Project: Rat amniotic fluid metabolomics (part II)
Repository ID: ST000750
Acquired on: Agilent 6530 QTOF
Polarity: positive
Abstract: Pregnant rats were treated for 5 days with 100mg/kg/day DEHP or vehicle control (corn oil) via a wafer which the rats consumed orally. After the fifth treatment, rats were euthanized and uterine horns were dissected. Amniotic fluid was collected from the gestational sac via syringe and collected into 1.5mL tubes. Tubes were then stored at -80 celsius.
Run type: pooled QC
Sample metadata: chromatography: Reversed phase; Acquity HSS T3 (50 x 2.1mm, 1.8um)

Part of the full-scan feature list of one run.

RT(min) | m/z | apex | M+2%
27.26 | 170.993 | 2.1e3 | -
27.26 | 290.933 | 2.0e3 | -
27.28 | 182.970 | 4.0e3 | -
27.28 | 323.224 | 2.3e3 | -
27.28 | 318.950 | 2.1e3 | -
27.29 | 214.985 | 2.1e3 | -
27.29 | 170.988 | 1.9e3 | -
27.30 | 143.027 | 3.0e3 | -
27.30 | 304.943 | 2.0e3 | -
27.30 | 670.563 | 1.9e3 | -
27.31 | 158.996 | 2.9e3 | -
27.31 | 323.228 | 2.2e3 | -
27.31 | 651.534 | 2.2e3 | -
27.32 | 305.017 | 2.4e3 | -
27.34 | 141.963 | 7.4e3 | -
27.35 | 127.980 | 6.0e3 | -
27.35 | 337.106 | 2.2e3 | -
27.36 | 309.212 | 2.7e3 | -
27.39 | 144.978 | 4.7e3 | -
27.39 | 295.192 | 3.2e3 | -
27.40 | 185.992 | 3.6e3 | -
27.40 | 168.015 | 2.0e3 | -
27.41 | 229.942 | 2.8e3 | -
27.43 | 295.195 | 2.9e3 | -
27.43 | 170.988 | 2.0e3 | -
27.43 | 318.951 | 1.9e3 | -
27.44 | 167.063 | 5.2e3 | -
27.44 | 143.030 | 2.9e3 | -
27.45 | 309.209 | 2.7e3 | -
27.46 | 128.982 | 2.4e3 | -
27.46 | 270.938 | 2.3e3 | -
27.47 | 144.979 | 4.3e3 | -
27.47 | 719.560 | 2.3e3 | 28
27.51 | 649.634 | 1.9e3 | -
27.53 | 343.792 | 3.0e3 | -
27.54 | 158.994 | 2.8e3 | -
27.55 | 648.629 | 3.0e3 | -
27.55 | 146.958 | 2.4e3 | -
27.55 | 673.606 | 2.0e3 | -
27.55 | 290.933 | 2.0e3 | -
27.56 | 827.708 | 2.4e3 | -
27.57 | 669.548 | 5.4e3 | -
27.57 | 270.936 | 2.2e3 | -
27.62 | 182.970 | 3.8e3 | -
27.62 | 336.223 | 2.9e3 | -
27.62 | 891.687 | 2.0e3 | -
27.62 | 191.023 | 1.9e3 | -
27.65 | 117.957 | 2.6e3 | -
27.65 | 318.950 | 2.0e3 | -
27.68 | 127.956 | 8.8e3 | -
27.68 | 267.165 | 1.9e3 | -
27.69 | 745.628 | 2.8e3 | -
27.69 | 157.085 | 1.9e3 | -
27.76 | 270.934 | 2.1e3 | -
27.77 | 151.035 | 2.0e3 | -
27.78 | 469.308 | 2.2e3 | -
27.79 | 837.683 | 8.1e3 | 23
27.79 | 428.330 | 3.0e3 | -
27.81 | 305.018 | 2.3e3 | -
27.82 | 270.935 | 2.2e3 | -
27.84 | 205.987 | 2.0e3 | -
27.88 | 670.604 | 6.1e3 | 15
27.88 | 144.065 | 2.7e3 | -
27.89 | 182.970 | 3.1e3 | -
27.90 | 669.551 | 4.1e3 | -
27.90 | 309.208 | 3.0e3 | -
27.90 | 191.023 | 2.0e3 | -
27.92 | 899.714 | 2.5e3 | -
27.93 | 127.956 | 8.7e3 | -
27.93 | 128.982 | 2.2e3 | -
27.93 | 646.612 | 2.1e3 | -
27.94 | 295.197 | 3.0e3 | -
27.95 | 143.028 | 2.8e3 | -
27.95 | 142.030 | 1.9e3 | -
27.98 | 337.108 | 2.1e3 | -
27.98 | 168.016 | 2.1e3 | -
28.00 | 155.128 | 2.6e3 | -
28.00 | 128.979 | 2.1e3 | -
28.04 | 147.957 | 3.1e3 | -
28.05 | 821.664 | 5.4e3 | -
28.05 | 117.954 | 2.5e3 | -
28.08 | 127.957 | 8.0e3 | -
28.08 | 309.206 | 2.9e3 | -
28.09 | 688.616 | 2.6e3 | -
28.10 | 144.065 | 2.6e3 | -
28.10 | 147.953 | 3.1e3 | -
28.11 | 143.027 | 2.7e3 | -
28.13 | 141.962 | 7.7e3 | -
28.15 | 822.666 | 3.4e3 | -
28.15 | 337.233 | 2.2e3 | -
28.15 | 128.982 | 2.3e3 | -
28.16 | 323.231 | 2.0e3 | -
28.17 | 185.111 | 4.7e3 | -
28.18 | 672.626 | 3.4e3 | -
28.19 | 127.956 | 8.7e3 | -
28.19 | 695.561 | 4.1e3 | 19
28.19 | 143.030 | 2.6e3 | -
28.19 | 270.934 | 2.3e3 | -
28.19 | 696.563 | 1.9e3 | -
28.20 | 658.610 | 4.7e3 | 19
28.20 | 182.971 | 3.5e3 | -
28.21 | 928.745 | 2.2e3 | -
28.22 | 272.949 | 3.6e3 | -
28.22 | 178.950 | 2.2e3 | -
28.24 | 128.978 | 2.1e3 | -
28.24 | 86.960 | 2.0e3 | -
28.25 | 147.952 | 3.2e3 | -
28.26 | 318.949 | 1.9e3 | -
28.27 | 305.018 | 2.2e3 | -
28.28 | 117.956 | 2.5e3 | -
28.29 | 191.021 | 2.0e3 | -
28.30 | 928.738 | 1.9e3 | -
28.30 | 168.016 | 1.9e3 | -
28.31 | 603.533 | 3.8e3 | -
28.33 | 143.028 | 2.9e3 | -
28.34 | 146.956 | 1.9e3 | -
28.35 | 182.974 | 3.5e3 | -
28.36 | 907.770 | 3.4e3 | -
28.37 | 304.262 | 3.1e3 | -
28.39 | 923.716 | 2.7e3 | -
28.41 | 191.023 | 1.9e3 | -
28.42 | 309.208 | 2.8e3 | -
28.43 | 127.964 | 8.4e3 | -
28.46 | 272.947 | 3.2e3 | -
28.46 | 168.015 | 1.9e3 | -
28.46 | 214.985 | 2.1e3 | -
28.47 | 127.956 | 8.6e3 | -
28.47 | 323.228 | 2.2e3 | -
28.49 | 908.774 | 2.4e3 | -
28.49 | 337.235 | 2.1e3 | -
28.50 | 133.971 | 2.1e3 | -
28.50 | 270.936 | 2.0e3 | -
28.51 | 97.971 | 2.2e3 | -
28.53 | 144.064 | 2.6e3 | -
28.54 | 873.697 | 3.7e3 | -
28.54 | 147.957 | 3.3e3 | -
28.56 | 369.353 | 2.9e3 | -
28.58 | 182.972 | 3.3e3 | -
28.59 | 823.676 | 2.7e3 | -
28.59 | 128.982 | 2.5e3 | -
28.61 | 670.564 | 1.9e3 | -
28.61 | 369.355 | 2.5e3 | -
28.62 | 144.979 | 4.2e3 | -
28.63 | 143.030 | 2.9e3 | -
28.63 | 874.699 | 2.3e3 | -
28.66 | 117.958 | 2.3e3 | -
28.66 | 142.029 | 2.1e3 | -
28.68 | 143.028 | 2.9e3 | -
28.71 | 305.017 | 2.4e3 | -
28.72 | 144.064 | 2.7e3 | -
28.73 | 323.229 | 1.9e3 | -
28.74 | 155.128 | 2.3e3 | -
28.75 | 295.195 | 3.1e3 | -
28.76 | 128.980 | 2.4e3 | -
28.76 | 337.107 | 2.1e3 | -
28.76 | 127.981 | 5.9e3 | -
28.76 | 309.206 | 2.8e3 | -
28.76 | 323.227 | 2.2e3 | -
28.77 | 191.022 | 2.0e3 | -
28.80 | 147.955 | 3.3e3 | -
28.80 | 309.210 | 2.5e3 | -
28.80 | 849.706 | 1.9e3 | -
28.80 | 168.014 | 1.9e3 | -
28.81 | 178.948 | 2.0e3 | -
28.81 | 290.931 | 1.9e3 | -
28.83 | 855.734 | 5.1e3 | -
28.83 | 393.294 | 2.0e3 | -
28.83 | 695.567 | 2.0e3 | -
28.86 | 369.353 | 3.0e3 | -
28.86 | 694.562 | 6.2e3 | -
28.87 | 178.952 | 1.9e3 | -
28.89 | 143.029 | 3.0e3 | -
28.91 | 229.944 | 3.2e3 | -
28.91 | 167.065 | 5.9e3 | -
28.91 | 187.984 | 2.9e3 | -
28.91 | 305.019 | 2.3e3 | -
28.93 | 272.947 | 3.3e3 | -
28.93 | 169.082 | 2.4e3 | -
28.94 | 309.208 | 2.6e3 | -
28.94 | 801.694 | 2.3e3 | -
28.95 | 295.197 | 2.6e3 | -
28.96 | 143.027 | 2.7e3 | -
28.97 | 133.971 | 1.9e3 | -
29.00 | 117.959 | 2.4e3 | -
29.01 | 309.208 | 2.8e3 | -
29.01 | 863.711 | 2.8e3 | -
29.01 | 295.194 | 3.0e3 | -
29.03 | 144.978 | 4.0e3 | -
29.06 | 143.029 | 2.6e3 | -
29.07 | 239.153 | 1.9e3 | -
29.09 | 178.950 | 2.4e3 | -
29.10 | 144.980 | 3.9e3 | -
29.11 | 147.958 | 3.1e3 | -
29.12 | 117.956 | 2.7e3 | -
29.12 | 305.017 | 2.6e3 | -
29.12 | 447.351 | 2.0e3 | -
29.14 | 128.981 | 2.3e3 | -
29.15 | 127.956 | 8.5e3 | -
29.16 | 147.953 | 3.8e3 | -
29.21 | 144.065 | 2.2e3 | -
29.24 | 632.636 | 1.9e3 | -
29.26 | 650.647 | 3.4e3 | -
29.26 | 344.800 | 2.7e3 | -
29.28 | 182.972 | 3.4e3 | -
29.29 | 323.227 | 2.2e3 | -
29.29 | 178.950 | 2.0e3 | -
29.31 | 144.063 | 2.4e3 | -
29.31 | 128.980 | 2.3e3 | -
29.32 | 133.969 | 2.2e3 | -
29.34 | 144.977 | 3.7e3 | -
29.34 | 147.955 | 3.3e3 | -
29.34 | 295.197 | 2.9e3 | -
29.36 | 143.029 | 2.8e3 | -
29.41 | 270.935 | 2.1e3 | -
29.41 | 146.957 | 2.0e3 | -
29.41 | 158.996 | 3.4e3 | -
29.41 | 323.230 | 2.0e3 | -
29.42 | 304.263 | 2.6e3 | -
29.44 | 170.991 | 1.9e3 | -
29.46 | 369.354 | 2.0e3 | -
29.46 | 147.958 | 2.9e3 | -
29.46 | 309.207 | 2.8e3 | -
29.46 | 698.641 | 1.9e3 | -
29.48 | 205.987 | 2.0e3 | -
29.49 | 900.732 | 5.1e3 | -
29.49 | 772.651 | 2.5e3 | -
29.51 | 295.196 | 2.7e3 | -
29.51 | 144.981 | 3.8e3 | -
29.51 | 117.960 | 2.7e3 | -
29.53 | 146.957 | 1.9e3 | -
29.53 | 323.232 | 1.9e3 | -
29.53 | 270.935 | 1.9e3 | -
29.54 | 117.956 | 2.7e3 | -
29.56 | 127.967 | 7.3e3 | -
29.57 | 144.065 | 2.3e3 | -
29.58 | 170.989 | 1.9e3 | -
29.59 | 127.981 | 5.5e3 | -
29.60 | 127.956 | 7.8e3 | -
29.60 | 112.006 | 2.4e3 | -
29.64 | 128.980 | 2.2e3 | -
29.68 | 143.028 | 2.7e3 | -
29.68 | 178.952 | 2.3e3 | -
29.69 | 295.198 | 3.1e3 | -
29.71 | 144.980 | 3.9e3 | -
29.71 | 117.959 | 2.5e3 | -
29.76 | 309.211 | 2.8e3 | -
29.80 | 147.956 | 3.0e3 | -
29.82 | 157.083 | 2.4e3 | -
29.86 | 647.561 | 2.0e3 | -
29.87 | 147.957 | 3.0e3 | -
29.89 | 144.981 | 3.8e3 | -
29.92 | 144.977 | 3.4e3 | -
29.93 | 305.019 | 2.4e3 | -
